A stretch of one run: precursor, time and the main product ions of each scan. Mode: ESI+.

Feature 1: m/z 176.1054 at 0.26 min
1. 135.0791/100
2. 176.1056/75
3. 134.0712/41
4. 82.0539/39
5. 108.0684/19
6. 94.0531/17
7. 95.0618/15
8. 88.0229/13
9. 120.0573/11
10. 87.0454/11
11. 83.0619/9
12. 93.0458/9
13. 161.0832/7
14. 136.0834/6
15. 149.0970/5
16. 86.0249/5
17. 121.1026/4
18. 153.0914/4
19. 150.0558/3

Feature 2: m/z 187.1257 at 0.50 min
1. 88.0221/100
2. 187.1288/75
3. 83.0866/20
4. 130.1235/6
5. 95.0866/6

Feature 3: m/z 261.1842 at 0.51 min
1. 261.1846/100
2. 118.0878/34
3. 237.9120/27
4. 149.0249/13
5. 256.8897/9
6. 84.9608/9
7. 255.9200/8
8. 205.1245/8
9. 255.8835/6
10. 258.1425/6
11. 233.9033/6
12. 244.8941/5

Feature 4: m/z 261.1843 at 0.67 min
1. 261.1846/100
2. 237.9117/33
3. 149.0251/21
4. 205.1241/7
5. 116.0542/5
6. 89.0611/4
7. 247.7640/4
8. 219.8992/4
9. 87.0452/4
10. 90.9774/4
11. 123.0820/4
12. 255.9224/3

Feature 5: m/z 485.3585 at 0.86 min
1. 184.1694/100
2. 485.3578/50
3. 185.1758/17
4. 84.0819/5
5. 90.9784/3

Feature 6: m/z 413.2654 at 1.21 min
1. 413.2644/100
2. 301.1451/26
3. 397.7784/6
4. 189.0183/5
5. 140.8882/5

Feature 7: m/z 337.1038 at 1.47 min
1. 184.1695/100
2. 293.7279/3

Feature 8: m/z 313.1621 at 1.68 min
1. 149.0616/100
2. 181.0833/53
3. 313.1621/35
4. 183.0653/19
5. 105.0348/16
6. 123.0427/9
7. 90.9778/7
8. 294.3167/6
9. 230.1437/6
10. 95.0478/6
11. 248.9055/5
12. 296.1162/5
13. 303.3727/4
14. 97.1017/4
15. 84.9017/4

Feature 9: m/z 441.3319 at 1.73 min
1. 102.0917/100
2. 441.3316/69
3. 140.1449/17
4. 90.9780/14
5. 123.1181/7
6. 84.0821/6
7. 103.0958/5
8. 140.0697/4
9. 279.3422/3
10. 75.9286/3
11. 172.1522/3

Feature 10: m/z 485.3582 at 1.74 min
1. 102.0917/100
2. 485.3590/75
3. 302.2014/18
4. 184.1714/9
5. 103.0960/5
6. 140.0691/4
7. 123.1181/3

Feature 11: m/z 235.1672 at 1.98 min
1. 213.9226/100
2. 99.9874/25
3. 201.9229/24
4. 118.0878/24
5. 102.0928/20
6. 117.9990/19
7. 183.9143/18
8. 90.9779/16
9. 231.9363/16
10. 169.9345/14
11. 177.0564/13
12. 203.9403/7
13. 123.1182/6
14. 177.0929/6
15. 179.1087/5
16. 86.0612/5
17. 188.9702/5
18. 206.9810/5
19. 211.9870/5
20. 168.1398/4
21. 75.9230/3

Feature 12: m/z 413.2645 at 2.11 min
1. 313.1782/100
2. 301.1441/96
3. 140.0694/76
4. 89.0608/57
5. 140.1439/43
6. 270.9324/42

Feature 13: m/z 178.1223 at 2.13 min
1. 178.1252/100
2. 119.0508/42
3. 91.0557/12
4. 174.9875/8
5. 120.0543/4
6. 155.9768/4
7. 147.0442/4
8. 172.9546/3
9. 88.0230/3
10. 121.0655/1

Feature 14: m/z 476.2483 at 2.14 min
1. 216.1228/100
2. 476.2482/39
3. 123.1169/31
4. 159.0653/21
5. 262.1327/16
6. 244.1217/11
7. 217.1290/9
8. 102.0927/9
9. 115.0402/7
10. 81.0709/4
11. 99.0451/3

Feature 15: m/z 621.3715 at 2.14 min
1. 184.1692/100
2. 621.3726/29
3. 84.0814/21
4. 185.1740/10
5. 298.2037/7
6. 467.3545/5
7. 166.1601/5
8. 161.8475/3
9. 131.8708/3

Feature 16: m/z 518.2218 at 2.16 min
1. 260.1127/100
2. 518.2224/47
3. 123.1185/27
4. 203.0579/21
5. 261.1204/18
6. 339.7640/5
7. 286.1334/5
8. 102.0929/5
9. 299.0654/4
10. 97.0495/3
11. 94.0014/3

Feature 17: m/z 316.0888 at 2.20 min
1. 156.0111/100
2. 271.0312/66
3. 108.0445/19
4. 149.0597/18
5. 272.0336/12
6. 157.0144/11
7. 92.0509/9
8. 102.0926/7
9. 116.0292/7
10. 273.0305/5
11. 271.0044/4
12. 150.0638/3

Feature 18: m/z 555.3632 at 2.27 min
1. 555.3632/100
2. 84.0821/59
3. 298.2057/56
4. 216.1262/44
5. 123.1184/29
6. 423.3291/28
7. 140.1449/28
8. 166.1611/22
9. 299.2078/9
10. 81.0709/7
11. 183.0518/6
12. 504.9012/6
13. 159.0671/5

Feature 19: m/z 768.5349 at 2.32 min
1. 102.0916/100
2. 768.5370/92
3. 184.1720/45
4. 84.0820/27
5. 467.3484/12
6. 128.1082/9
7. 202.1098/8
8. 385.2766/8
9. 461.2749/7
10. 166.1605/7
11. 257.7094/6
12. 311.7359/6
13. 565.4096/6
14. 153.9359/6

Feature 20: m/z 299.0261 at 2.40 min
1. 184.0061/100
2. 299.0263/40
3. 148.0523/24
4. 136.0392/21
5. 120.0446/19
6. 116.0291/16
7. 93.0349/15
8. 200.1283/11
9. 193.1411/11
10. 102.0927/9
11. 202.1098/8
12. 138.0564/8
13. 123.1184/7
14. 185.0117/7
15. 89.0606/3
16. 216.1251/3

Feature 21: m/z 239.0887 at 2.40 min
1. 239.0926/100
2. 89.0602/40
3. 195.1255/40
4. 217.9591/24
5. 194.9464/21
6. 133.0862/20
7. 234.9633/5
8. 221.1186/3
9. 95.0867/3
10. 121.1025/3
11. 95.0506/3
12. 113.9718/3
13. 181.0516/2

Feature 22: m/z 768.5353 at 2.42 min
1. 102.0917/100
2. 768.5366/69
3. 184.1720/21
4. 202.1097/18
5. 385.2759/17
6. 84.0820/17
7. 467.3552/16
8. 123.1180/6
9. 302.1996/6
10. 585.3851/5
11. 641.7336/5
12. 600.2512/5
13. 574.5552/5
14. 682.3564/4
15. 103.0955/4
16. 219.0833/4

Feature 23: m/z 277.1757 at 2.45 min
1. 149.0255/100
2. 213.9260/43
3. 254.9141/10
4. 231.9349/9
5. 236.9420/9
6. 80.9490/8
7. 235.1721/7
8. 105.0714/6
9. 76.1102/5

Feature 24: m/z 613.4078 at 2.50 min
1. 102.0917/100
2. 613.4120/61
3. 230.1421/31
4. 123.1186/16
5. 84.0820/7
6. 385.2741/5
7. 312.2201/5
8. 128.1084/4
9. 173.0837/4
10. 105.9041/4
11. 171.8833/3
12. 202.1097/3
13. 201.1487/3
14. 374.9130/3
15. 192.8774/3
16. 184.1715/3

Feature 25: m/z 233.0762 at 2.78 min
1. 233.0760/100
2. 99.9874/34
3. 117.9991/22
4. 88.0229/13
5. 179.0716/11
6. 206.9800/10
7. 118.0874/8
8. 188.9698/6
9. 84.9609/5
10. 136.0095/5
11. 229.9979/5
12. 117.9915/4
13. 76.9719/4
14. 126.9227/4
15. 78.0729/3
16. 77.0562/3

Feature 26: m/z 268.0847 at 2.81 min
1. 245.0694/100
2. 263.0801/48
3. 227.0587/39
4. 138.0931/17
5. 246.0730/11
6. 105.0349/8
7. 228.0642/6
8. 245.0468/4
9. 171.0340/4
10. 189.0441/3
11. 209.0501/3

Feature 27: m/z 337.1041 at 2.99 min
1. 337.1045/100
2. 149.0724/20
3. 156.9573/6
4. 176.2080/6
5. 90.0225/5
6. 215.0378/5
7. 140.0715/5
8. 84.9397/5

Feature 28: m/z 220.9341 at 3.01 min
1. 90.9771/100
2. 178.1252/37
3. 119.0492/28
4. 175.0299/15
5. 163.0408/15
6. 174.9870/11
7. 198.0215/11
8. 163.0765/6
9. 91.0557/5
10. 135.0448/5
11. 193.0399/4
12. 179.1076/3

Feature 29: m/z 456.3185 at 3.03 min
1. 102.0917/100
2. 456.3177/81
3. 140.0696/10
4. 123.1183/8
5. 123.9696/5

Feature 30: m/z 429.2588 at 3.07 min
1. 429.2589/100
2. 258.1745/29
3. 125.0978/27
4. 90.9771/19
5. 123.1184/18
6. 140.1449/16
7. 158.9660/15
8. 382.2664/13
9. 107.0871/12
10. 84.0818/10
11. 226.9546/5
12. 81.0711/4
13. 140.0692/4
14. 393.7755/3
15. 158.9542/3
16. 202.1092/3
17. 156.1384/2

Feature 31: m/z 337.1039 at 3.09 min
1. 337.1039/100
2. 149.0725/23
3. 296.1536/7
4. 193.1408/7
5. 79.9529/6
6. 170.8869/5
7. 94.0966/5

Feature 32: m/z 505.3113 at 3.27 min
1. 102.0928/100
2. 505.3094/43
3. 123.1181/16
4. 140.0701/4
5. 130.8566/4

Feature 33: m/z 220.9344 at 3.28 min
1. 90.9771/100
2. 178.1252/34
3. 119.0492/30
4. 163.0390/23
5. 175.0298/16
6. 174.9873/14
7. 198.0207/7
8. 163.0780/5
9. 161.0981/4
10. 135.0454/4
11. 91.0553/4
12. 213.0429/3
13. 167.0412/3
14. 151.1332/3

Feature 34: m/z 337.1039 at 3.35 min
1. 337.1038/100
2. 149.0727/13
3. 296.1523/7
4. 258.7377/6
5. 192.1762/6
6. 88.0794/5

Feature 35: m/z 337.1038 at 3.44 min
1. 149.0723/100
2. 296.1561/91
3. 166.1121/49
4. 150.1897/47
5. 269.0144/45
6. 235.9326/45

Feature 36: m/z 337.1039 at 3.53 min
1. 337.1035/100
2. 193.0853/11
3. 149.0722/8
4. 318.1792/6
5. 296.1539/6
6. 110.8635/5
7. 83.0427/5
8. 131.1142/5

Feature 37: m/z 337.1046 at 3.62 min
1. 337.1037/100
2. 291.1161/24
3. 273.1058/24
4. 149.0724/10
5. 214.0346/9
6. 255.0935/6
7. 161.0770/5

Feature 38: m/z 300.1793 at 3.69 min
1. 123.1184/100
2. 86.0607/66
3. 168.1406/43
4. 89.0610/16
5. 240.2345/8
6. 124.1210/8
7. 133.0875/8
8. 87.0647/7
9. 218.1856/7
10. 83.0867/6
11. 79.0504/5

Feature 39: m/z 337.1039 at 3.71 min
1. 337.1039/100
2. 149.0726/8
3. 269.1101/6
4. 296.1548/5

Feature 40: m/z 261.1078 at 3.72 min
1. 90.9781/100
2. 149.0252/76
3. 133.0665/60
4. 195.0416/51
5. 196.0199/24
6. 237.9106/23
7. 116.0538/20
8. 257.0638/19
9. 209.9994/19
10. 258.0208/18
11. 240.0112/16
12. 219.2746/13
13. 248.2474/11

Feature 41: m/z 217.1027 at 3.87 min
1. 217.1044/100
2. 194.9458/11
3. 172.9542/5
4. 176.1479/4
5. 157.0278/4
6. 80.9488/3
7. 203.1458/3
8. 203.0880/3
9. 173.0845/2
10. 190.9664/2
11. 159.1188/2
12. 87.0453/2
13. 89.9926/2

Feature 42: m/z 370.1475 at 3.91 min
1. 201.0368/100
2. 323.1462/67
3. 370.1463/50
4. 124.0885/22
5. 123.1184/20
6. 324.1551/15
7. 89.0609/15
8. 183.0285/14
9. 81.0711/6
10. 305.1387/4
11. 181.0850/4

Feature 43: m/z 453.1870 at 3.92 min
1. 453.1879/100
2. 413.2666/48
3. 140.0691/8
4. 301.1464/5
5. 299.7255/5
6. 217.9314/4

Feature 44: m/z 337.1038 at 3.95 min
1. 337.1042/100
2. 149.0721/14
3. 154.9109/4
4. 155.0525/4
5. 153.0782/4
6. 146.1729/4

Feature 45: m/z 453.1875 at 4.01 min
1. 453.1877/100
2. 413.2660/13
3. 140.0693/3
4. 176.8491/2
5. 104.9472/2

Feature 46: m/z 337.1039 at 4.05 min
1. 337.1039/100
2. 149.0729/17
3. 296.1536/7
4. 303.1588/5
5. 140.0692/5

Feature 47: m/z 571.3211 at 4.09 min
1. 202.1070/100
2. 571.3215/32
3. 145.0494/19
4. 123.1183/14
5. 203.1131/9
6. 228.1265/3
7. 81.0708/3

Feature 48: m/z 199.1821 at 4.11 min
1. 128.9507/100
2. 146.9612/65
3. 199.1803/42
4. 135.9452/38
5. 158.9614/37
6. 100.0760/31
7. 153.9559/25
8. 176.9742/20
9. 158.1539/20
10. 125.0026/15
11. 88.9698/14
12. 140.0485/11
13. 125.9624/10
14. 107.9517/10
15. 114.9728/9
16. 158.0047/9
17. 81.0710/8
18. 90.9488/4
19. 176.0147/4
20. 163.1499/4
21. 107.0871/4
22. 114.0561/4

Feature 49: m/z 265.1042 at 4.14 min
1. 265.1043/100
2. 219.0924/10
3. 237.1036/6
4. 121.1013/6
5. 225.0456/5

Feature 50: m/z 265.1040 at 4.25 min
1. 265.1039/100
2. 220.9087/6
3. 85.0656/4
4. 110.9783/4
5. 209.1176/4
6. 84.9619/3

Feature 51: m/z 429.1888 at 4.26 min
1. 133.0647/100
2. 90.9780/32
3. 158.9641/28
4. 124.1135/19
5. 157.0877/15
6. 113.0610/14
7. 226.9541/9
8. 134.0693/8
9. 299.1251/6
10. 230.1414/5
11. 242.1417/5
12. 255.1353/4
13. 255.2829/4
14. 159.0615/4
15. 177.0684/4

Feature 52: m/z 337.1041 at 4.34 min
1. 149.0729/100
2. 296.1536/35
3. 331.3505/23
4. 247.0572/22
5. 161.9095/22
6. 152.9998/20
7. 130.0329/20

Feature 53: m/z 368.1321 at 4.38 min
1. 199.0242/100
2. 321.1299/51
3. 368.1328/36
4. 124.0872/35
5. 123.1184/17
6. 322.1380/8
7. 200.0265/5
8. 294.7440/5
9. 228.1615/5
10. 275.7322/5
11. 260.9183/4
12. 121.8526/4
13. 130.9106/4

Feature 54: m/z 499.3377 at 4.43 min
1. 130.1227/100
2. 499.3384/42
3. 123.1183/15
4. 226.9547/12
5. 131.1279/12
6. 90.0928/12
7. 90.9779/6
8. 158.9659/6
9. 140.0688/5
10. 84.0819/5
11. 209.7784/3
12. 439.7167/3
13. 218.9796/3
14. 447.0938/3

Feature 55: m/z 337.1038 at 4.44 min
1. 337.1044/100
2. 296.2610/14
3. 149.0721/12
4. 296.1537/6
5. 107.9404/4
6. 292.7894/3
7. 224.0986/3
8. 125.0615/3
9. 81.0711/3
10. 126.0610/3
11. 85.9833/3

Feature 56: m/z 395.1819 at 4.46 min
1. 395.1822/100
2. 118.0878/65
3. 289.8145/6
4. 309.0574/5
5. 84.1081/5

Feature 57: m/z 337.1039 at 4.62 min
1. 337.1041/100
2. 296.1542/11
3. 149.0722/6
4. 112.9198/3

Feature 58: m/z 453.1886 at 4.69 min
1. 453.1886/100
2. 123.1170/18
3. 413.2639/18
4. 81.0710/8
5. 213.1254/4
6. 140.0692/3
7. 301.1436/3
8. 210.1873/3
9. 331.1571/2

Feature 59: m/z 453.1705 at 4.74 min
1. 413.2657/100
2. 235.0672/11
3. 230.1253/10
4. 312.8706/10
5. 136.9849/9
6. 79.9423/9
7. 126.9141/9
8. 82.9439/9
9. 179.8559/9

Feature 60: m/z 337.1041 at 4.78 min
1. 337.1035/100
2. 136.0523/81
3. 138.0494/64
4. 124.1122/46
5. 242.1420/18
6. 123.1182/16
7. 296.1539/10
8. 149.0726/7
9. 137.0571/7
10. 317.1917/4
11. 289.2266/3
12. 158.8442/3
13. 141.1361/3

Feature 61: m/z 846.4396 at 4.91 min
1. 119.0856/100
2. 135.0804/32
3. 415.2109/20
4. 120.0904/10
5. 281.1423/6
6. 147.0668/5

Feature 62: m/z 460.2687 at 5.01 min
1. 119.0857/100
2. 135.0804/27
3. 120.0889/11
4. 415.2111/7
5. 107.0869/5
6. 281.1383/3

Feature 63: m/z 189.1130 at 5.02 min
1. 189.1157/100
2. 148.0888/72
3. 107.0607/70
4. 149.0233/36
5. 167.9772/28
6. 139.9839/18
7. 105.9645/11
8. 149.0914/5
9. 116.9672/4
10. 147.1185/4
11. 108.0645/4
12. 81.0711/3
13. 131.0874/3

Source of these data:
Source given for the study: environmental samples
MS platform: Q Exactive
Study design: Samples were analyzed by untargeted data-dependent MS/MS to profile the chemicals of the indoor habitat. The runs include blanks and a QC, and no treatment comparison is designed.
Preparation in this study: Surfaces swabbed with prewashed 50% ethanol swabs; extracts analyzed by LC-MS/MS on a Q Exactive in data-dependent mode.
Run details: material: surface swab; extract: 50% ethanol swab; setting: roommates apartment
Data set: MS Human Habitat Group 4
Keywords: Room, floor, furniture, environment
